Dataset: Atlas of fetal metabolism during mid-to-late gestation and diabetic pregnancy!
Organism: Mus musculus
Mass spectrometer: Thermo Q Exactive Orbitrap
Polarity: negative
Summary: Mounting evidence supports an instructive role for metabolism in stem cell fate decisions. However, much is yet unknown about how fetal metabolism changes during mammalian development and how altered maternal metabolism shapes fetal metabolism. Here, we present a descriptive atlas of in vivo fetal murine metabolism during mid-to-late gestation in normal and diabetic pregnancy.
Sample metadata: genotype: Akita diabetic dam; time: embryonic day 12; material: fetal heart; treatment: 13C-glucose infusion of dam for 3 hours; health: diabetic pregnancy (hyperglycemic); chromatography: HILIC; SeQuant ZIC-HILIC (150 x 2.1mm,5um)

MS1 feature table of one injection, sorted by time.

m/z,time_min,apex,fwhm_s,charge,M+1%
426.8552,15.52,2.4e4,42,-,-
300.8937,15.52,2.1e4,28,-,-
332.8732,15.52,2.0e4,28,-,-
308.8816,15.52,1.8e4,38,-,-
184.8939,15.52,1.8e4,91,-,-
520.8087,15.52,1.8e4,59,-,-
282.8936,15.52,1.5e4,21,-,-
323.8738,15.52,1.3e4,21,-,-
173.0809,15.52,1.3e4,179,-,-
100.0391,15.52,1.3e4,141,-,-
348.8736,15.52,1.2e4,24,-,-
394.8498,15.58,1.1e5,31,-,-
266.9289,15.58,9.6e4,34,-,-
264.9081,15.58,6.3e4,48,-,-
377.9825,15.58,5.8e4,45,-,-
352.8937,15.58,5.7e4,45,-,-
418.8660,15.58,4.7e4,17,-,-
330.8800,15.58,3.9e4,38,-,-
182.9966,15.58,3.8e4,31,-,-
238.9126,15.58,3.4e4,17,-,-
417.9749,15.58,3.0e4,31,-,-
239.9290,15.58,2.9e4,28,-,-
378.8729,15.58,2.8e4,24,-,-
352.8628,15.58,2.4e4,17,-,-
238.8913,15.58,2.1e4,20,-,-
386.8618,15.58,2.0e4,14,-,-
382.8645,15.58,1.8e4,31,-,-
341.8683,15.58,1.7e4,17,-,-
454.8387,15.58,1.7e4,31,-,-
333.8797,15.58,1.7e4,17,-,-
299.8815,15.58,1.6e4,17,-,-
243.9802,15.58,1.4e4,151,-,-
291.8950,15.64,1.5e5,21,-,-
303.9020,15.64,8.7e4,17,-,-
372.8927,15.64,8.2e4,20,-,-
434.8422,15.64,7.4e4,27,-,-
332.9007,15.64,7.4e4,21,-,-
370.8720,15.64,6.4e4,21,-,-
250.9201,15.64,5.9e4,17,-,-
500.8126,15.64,4.9e4,17,-,-
